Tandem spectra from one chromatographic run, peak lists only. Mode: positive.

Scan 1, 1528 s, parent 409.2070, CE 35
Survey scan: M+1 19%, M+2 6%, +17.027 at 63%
Major, above 50% of base peak: 353.0922
Moderate, 10-50%: 335.0843 352.3947 391.0170
Minor, below 10%: 304.3112 317.0527 327.0852 340.2072 345.3574 346.2928 350.7296 365.0049 367.8259 373.4337

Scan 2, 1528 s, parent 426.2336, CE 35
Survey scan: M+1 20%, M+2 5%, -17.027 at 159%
Major, above 50% of base peak: 408.8054
Moderate, 10-50%: 352.9828 407.9311

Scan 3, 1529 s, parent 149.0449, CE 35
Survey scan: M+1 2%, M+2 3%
Major, above 50% of base peak: 133.0691
Minor, below 10%: 131.1147

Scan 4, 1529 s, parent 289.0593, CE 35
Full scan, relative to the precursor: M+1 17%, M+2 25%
Major, above 50% of base peak: 153.1307 271.0886
Moderate, 10-50%: 149.0911 163.1495 231.1408 233.1537 241.1254 243.0997 259.0746 261.1311 269.1561
Minor, below 10%: 154.0267 217.1554 270.1381

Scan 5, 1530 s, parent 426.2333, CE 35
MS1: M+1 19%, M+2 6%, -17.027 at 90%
Major, above 50% of base peak: 408.6725
Minor, below 10%: 352.9815 407.6087

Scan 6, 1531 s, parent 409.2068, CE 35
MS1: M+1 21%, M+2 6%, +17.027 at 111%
Major, above 50% of base peak: 352.9095
Moderate, 10-50%: 334.9424 391.1917
Minor, below 10%: 231.1173 337.1058 340.2366 363.2895 365.1123 368.2178 379.0660 390.4283

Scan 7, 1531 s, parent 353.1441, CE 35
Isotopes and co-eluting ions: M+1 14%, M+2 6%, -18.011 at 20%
Major, above 50% of base peak: 335.0102
Moderate, 10-50%: 316.9776 334.4099
Minor, below 10%: 230.9585 298.7265

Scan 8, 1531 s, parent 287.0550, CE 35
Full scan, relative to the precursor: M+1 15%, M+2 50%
Major, above 50% of base peak: 153.0661 231.0786 241.0338 269.1054
Moderate, 10-50%: 149.0569 161.0643 213.1610 259.0331
Minor, below 10%: 175.1153 197.1776 203.1716 217.2237 242.1476 270.0808

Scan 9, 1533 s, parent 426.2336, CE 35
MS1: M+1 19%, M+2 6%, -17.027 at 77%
Major, above 50% of base peak: 408.7250
Moderate, 10-50%: 407.8894
Minor, below 10%: 352.9913

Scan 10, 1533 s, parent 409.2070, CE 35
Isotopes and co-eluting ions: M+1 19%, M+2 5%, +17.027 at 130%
Major, above 50% of base peak: 352.8883
Moderate, 10-50%: 334.9628 391.0107
Minor, below 10%: 317.1451 319.1068 352.2112 363.0377 365.0636 367.7573 373.0117 377.1664 385.2810 389.0482

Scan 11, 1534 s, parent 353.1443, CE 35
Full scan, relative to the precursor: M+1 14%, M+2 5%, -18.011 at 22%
Major, above 50% of base peak: 334.9228
Moderate, 10-50%: 316.9102
Minor, below 10%: 230.9965 298.7134 337.0319

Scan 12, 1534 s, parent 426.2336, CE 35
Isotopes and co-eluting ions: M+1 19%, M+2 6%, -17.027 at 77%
Major, above 50% of base peak: 409.2725 409.9467
Minor, below 10%: 268.8058 287.0057 352.7276 353.8810 382.8960 385.9333 407.8423 412.7898 418.2935

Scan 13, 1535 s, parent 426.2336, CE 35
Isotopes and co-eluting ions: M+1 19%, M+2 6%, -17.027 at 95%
Major, above 50% of base peak: 408.8267
Moderate, 10-50%: 352.8716 408.1904
Minor, below 10%: 407.1559

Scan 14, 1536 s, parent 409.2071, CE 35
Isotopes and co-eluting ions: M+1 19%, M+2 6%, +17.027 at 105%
Major, above 50% of base peak: 352.8397
Moderate, 10-50%: 334.8684 367.9729 391.1241
Minor, below 10%: 218.9809 249.1635 313.0343 336.2200 355.7430 372.9370 391.7502 393.2692 395.1539 403.3062

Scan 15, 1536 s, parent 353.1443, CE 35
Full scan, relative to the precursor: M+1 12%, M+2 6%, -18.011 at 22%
Major, above 50% of base peak: 335.1172
Moderate, 10-50%: 317.0904 334.3960
Minor, below 10%: 231.1138 316.3855

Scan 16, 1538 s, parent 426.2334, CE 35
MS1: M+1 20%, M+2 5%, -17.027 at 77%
Major, above 50% of base peak: 408.8601
Moderate, 10-50%: 352.9235 408.1911
Minor, below 10%: 407.4251

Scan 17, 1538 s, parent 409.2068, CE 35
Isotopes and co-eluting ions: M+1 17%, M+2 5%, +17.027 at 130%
Major, above 50% of base peak: 352.8112
Moderate, 10-50%: 334.8664 350.3798 367.9571 391.1135 393.7249
Minor, below 10%: 197.1353 205.2019 273.1635 304.9675 348.3162 373.9194 392.2439 400.0152

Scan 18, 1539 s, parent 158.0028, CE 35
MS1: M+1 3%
Major, above 50% of base peak: 117.0411
Moderate, 10-50%: 107.1338

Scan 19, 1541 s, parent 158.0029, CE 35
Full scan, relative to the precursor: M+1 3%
Major, above 50% of base peak: 117.0151
Moderate, 10-50%: 107.0400
Minor, below 10%: 114.0187

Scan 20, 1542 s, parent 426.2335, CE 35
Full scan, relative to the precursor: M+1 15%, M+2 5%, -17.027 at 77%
Major, above 50% of base peak: 408.8177
Moderate, 10-50%: 384.7817 408.0293
Minor, below 10%: 184.1175 341.1069 352.4307 353.3483 354.0652 373.1382 390.2554 402.7107 409.4476 416.5097

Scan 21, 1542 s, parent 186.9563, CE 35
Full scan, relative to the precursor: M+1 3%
Major, above 50% of base peak: 145.9769
Moderate, 10-50%: 97.0083 115.0010 125.0011 142.9013 169.0911
Minor, below 10%: 77.1078 88.1157 129.0078 163.9420

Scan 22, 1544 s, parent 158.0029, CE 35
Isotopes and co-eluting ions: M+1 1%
Major, above 50% of base peak: 117.0308
Moderate, 10-50%: 107.1058

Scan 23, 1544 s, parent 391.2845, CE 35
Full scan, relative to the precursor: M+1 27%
Major, above 50% of base peak: 149.0686
Moderate, 10-50%: 167.1092 279.0478
Minor, below 10%: 259.9769 341.3253 342.2066 349.8874 373.2320

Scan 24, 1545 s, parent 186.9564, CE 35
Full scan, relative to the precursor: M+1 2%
Major, above 50% of base peak: 145.9244
Moderate, 10-50%: 97.0635 115.0541 124.9996 142.8806 169.1624
Minor, below 10%: 88.0713 129.0246 163.9026

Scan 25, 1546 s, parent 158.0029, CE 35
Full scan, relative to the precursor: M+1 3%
Major, above 50% of base peak: 117.0403
Moderate, 10-50%: 107.0135

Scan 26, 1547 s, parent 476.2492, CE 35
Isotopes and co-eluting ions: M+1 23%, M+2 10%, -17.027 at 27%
Major, above 50% of base peak: 458.9583
Moderate, 10-50%: 193.1816 211.0730 423.0129 440.4331 441.0508 458.3430
Minor, below 10%: 395.1779 408.6771 412.9121 434.7509 438.2546 457.4282 466.8521

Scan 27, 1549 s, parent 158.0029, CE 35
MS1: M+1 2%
Major, above 50% of base peak: 116.9895
Moderate, 10-50%: 107.0496

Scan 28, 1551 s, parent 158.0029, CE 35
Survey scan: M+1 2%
Major, above 50% of base peak: 116.9919
Moderate, 10-50%: 97.0291 106.9910
Minor, below 10%: 95.1028 115.0152 118.0951 128.9941 139.0772

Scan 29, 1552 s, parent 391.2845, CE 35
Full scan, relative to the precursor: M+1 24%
Major, above 50% of base peak: 149.0987
Moderate, 10-50%: 167.1358 278.9766
Minor, below 10%: 260.0192 260.8246 262.0515 278.2549 342.3156 349.9481 373.1091

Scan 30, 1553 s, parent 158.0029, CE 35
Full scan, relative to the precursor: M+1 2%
Major, above 50% of base peak: 117.0117
Moderate, 10-50%: 97.0461 107.0044
Minor, below 10%: 114.0691 115.1091 118.1149 129.0808 139.1053

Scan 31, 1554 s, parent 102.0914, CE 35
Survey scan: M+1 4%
Major, above 50% of base peak: 81.6885
Moderate, 10-50%: 60.1529 90.3814
Minor, below 10%: 74.1607 83.9676 85.1634

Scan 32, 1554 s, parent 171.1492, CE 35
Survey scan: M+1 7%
Major, above 50% of base peak: 89.0860
Minor, below 10%: 130.0583 153.1615

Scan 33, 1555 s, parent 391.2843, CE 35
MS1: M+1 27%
Major, above 50% of base peak: 149.0588
Moderate, 10-50%: 167.0511 279.0578
Minor, below 10%: 341.3517 349.9407 373.1164 382.3423

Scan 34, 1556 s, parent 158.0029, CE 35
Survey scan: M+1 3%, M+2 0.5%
Major, above 50% of base peak: 117.0255
Moderate, 10-50%: 107.0227

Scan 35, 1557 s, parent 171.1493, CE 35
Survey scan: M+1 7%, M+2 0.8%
Major, above 50% of base peak: 153.1476
Moderate, 10-50%: 101.0020 111.1368 129.1478 130.1144 135.1372 143.1575 150.1858
Minor, below 10%: 59.0442 76.9725 99.0882 139.9318 147.8493 156.1876

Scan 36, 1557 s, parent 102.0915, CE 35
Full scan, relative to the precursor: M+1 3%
Major, above 50% of base peak: 81.6653
Moderate, 10-50%: 60.1192 90.4139
Minor, below 10%: 74.1970 85.1469

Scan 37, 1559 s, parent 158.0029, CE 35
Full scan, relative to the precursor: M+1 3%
Major, above 50% of base peak: 117.0008
Moderate, 10-50%: 107.0017

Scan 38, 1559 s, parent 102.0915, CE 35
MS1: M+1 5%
Major, above 50% of base peak: 84.0300 98.9911
Moderate, 10-50%: 61.0814 90.9175
Minor, below 10%: 57.9195

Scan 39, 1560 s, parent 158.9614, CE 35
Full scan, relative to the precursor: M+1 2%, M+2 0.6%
Major, above 50% of base peak: 97.0448
Moderate, 10-50%: 115.0079 117.9686
Minor, below 10%: 101.0569 117.0740 129.0419

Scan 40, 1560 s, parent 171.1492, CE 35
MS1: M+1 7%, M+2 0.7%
Major, above 50% of base peak: 89.1266
Minor, below 10%: 73.1027 130.0096 153.1588

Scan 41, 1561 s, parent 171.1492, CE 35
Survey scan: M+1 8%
Major, above 50% of base peak: 130.0628 153.1828
Moderate, 10-50%: 73.0970 111.0699 156.1825
Minor, below 10%: 87.1051 113.1480 115.0992 126.0690 126.9996 135.1524 147.9211 150.0573 161.9509

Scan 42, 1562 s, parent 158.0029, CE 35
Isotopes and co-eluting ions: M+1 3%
Major, above 50% of base peak: 116.9934
Moderate, 10-50%: 107.0394

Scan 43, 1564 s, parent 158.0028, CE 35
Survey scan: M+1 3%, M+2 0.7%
Major, above 50% of base peak: 117.0002
Moderate, 10-50%: 106.9963

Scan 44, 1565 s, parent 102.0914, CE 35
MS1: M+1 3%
Major, above 50% of base peak: 81.6525
Moderate, 10-50%: 60.1470 90.4355
Minor, below 10%: 74.1575

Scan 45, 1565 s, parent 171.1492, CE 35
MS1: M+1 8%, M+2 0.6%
Major, above 50% of base peak: 130.1460
Moderate, 10-50%: 127.1021 129.1114 143.1201 149.9489
Minor, below 10%: 115.1210 128.0656 156.1727 159.8266 162.1219

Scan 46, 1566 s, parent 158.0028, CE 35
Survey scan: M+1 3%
Major, above 50% of base peak: 117.0340
Moderate, 10-50%: 107.1274

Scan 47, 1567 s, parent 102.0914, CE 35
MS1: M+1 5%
Major, above 50% of base peak: 84.0637 85.0462
Moderate, 10-50%: 89.0758 98.9778
Minor, below 10%: 88.1230

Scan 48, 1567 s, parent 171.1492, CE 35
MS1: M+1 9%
Major, above 50% of base peak: 89.0925
Minor, below 10%: 130.0061 153.0857

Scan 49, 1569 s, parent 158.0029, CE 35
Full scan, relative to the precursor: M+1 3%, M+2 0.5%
Major, above 50% of base peak: 117.0289
Moderate, 10-50%: 106.9904

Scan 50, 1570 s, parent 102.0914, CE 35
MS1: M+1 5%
Major, above 50% of base peak: 81.6631
Moderate, 10-50%: 60.2384 90.4378
Minor, below 10%: 74.2255

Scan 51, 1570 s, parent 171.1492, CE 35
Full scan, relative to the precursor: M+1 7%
Major, above 50% of base peak: 89.0964
Moderate, 10-50%: 72.0958
Minor, below 10%: 130.1400 153.0858

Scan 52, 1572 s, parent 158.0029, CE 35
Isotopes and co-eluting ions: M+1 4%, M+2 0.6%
Major, above 50% of base peak: 117.0218
Moderate, 10-50%: 107.0015

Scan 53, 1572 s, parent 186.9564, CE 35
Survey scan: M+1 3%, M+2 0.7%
Major, above 50% of base peak: 146.0265
Moderate, 10-50%: 97.0020 115.0885 125.0181 143.0208
Minor, below 10%: 88.1084 129.0046 142.0939 163.9026 169.1033

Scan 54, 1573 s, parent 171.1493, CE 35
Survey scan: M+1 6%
Major, above 50% of base peak: 89.0925
Minor, below 10%: 130.1005 153.1021

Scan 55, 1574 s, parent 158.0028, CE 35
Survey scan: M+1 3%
Major, above 50% of base peak: 116.9986
Moderate, 10-50%: 107.0049

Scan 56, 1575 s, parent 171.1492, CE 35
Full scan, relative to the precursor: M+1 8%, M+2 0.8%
Major, above 50% of base peak: 72.0801
Moderate, 10-50%: 130.0941 153.1765
Minor, below 10%: 56.9963 83.0715 113.0174 125.0607 129.0300 135.1395 156.1740 159.0003

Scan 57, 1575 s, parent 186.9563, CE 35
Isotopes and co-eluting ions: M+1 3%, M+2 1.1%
Major, above 50% of base peak: 145.9989
Moderate, 10-50%: 97.0265 115.0700 124.9727 142.9916
Minor, below 10%: 88.1068 129.0949 164.0051 169.0743

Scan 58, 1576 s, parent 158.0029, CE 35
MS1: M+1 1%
Major, above 50% of base peak: 116.9913
Moderate, 10-50%: 97.0344 107.0628
Minor, below 10%: 95.0259 114.1383 115.0174 118.0925 129.0890 139.1557

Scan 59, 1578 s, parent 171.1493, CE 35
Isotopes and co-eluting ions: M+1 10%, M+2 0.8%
Major, above 50% of base peak: 129.9750 153.0486
Moderate, 10-50%: 101.1143 125.1400 135.1259 143.1841
Minor, below 10%: 69.0484 89.9286 91.9003 154.0727 161.9636

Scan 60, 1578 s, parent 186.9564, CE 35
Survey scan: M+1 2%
Major, above 50% of base peak: 145.9594
Moderate, 10-50%: 97.0111 115.0124 125.0168 142.9846
Minor, below 10%: 129.1240 164.0000 168.9905

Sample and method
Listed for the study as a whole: Physcomitrium patens, blank sample
Mass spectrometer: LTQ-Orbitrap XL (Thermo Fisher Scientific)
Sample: strain: Gransden; organism: Physcomitrium patens; tissue: gametophore; treatment: 18O treatment
Title: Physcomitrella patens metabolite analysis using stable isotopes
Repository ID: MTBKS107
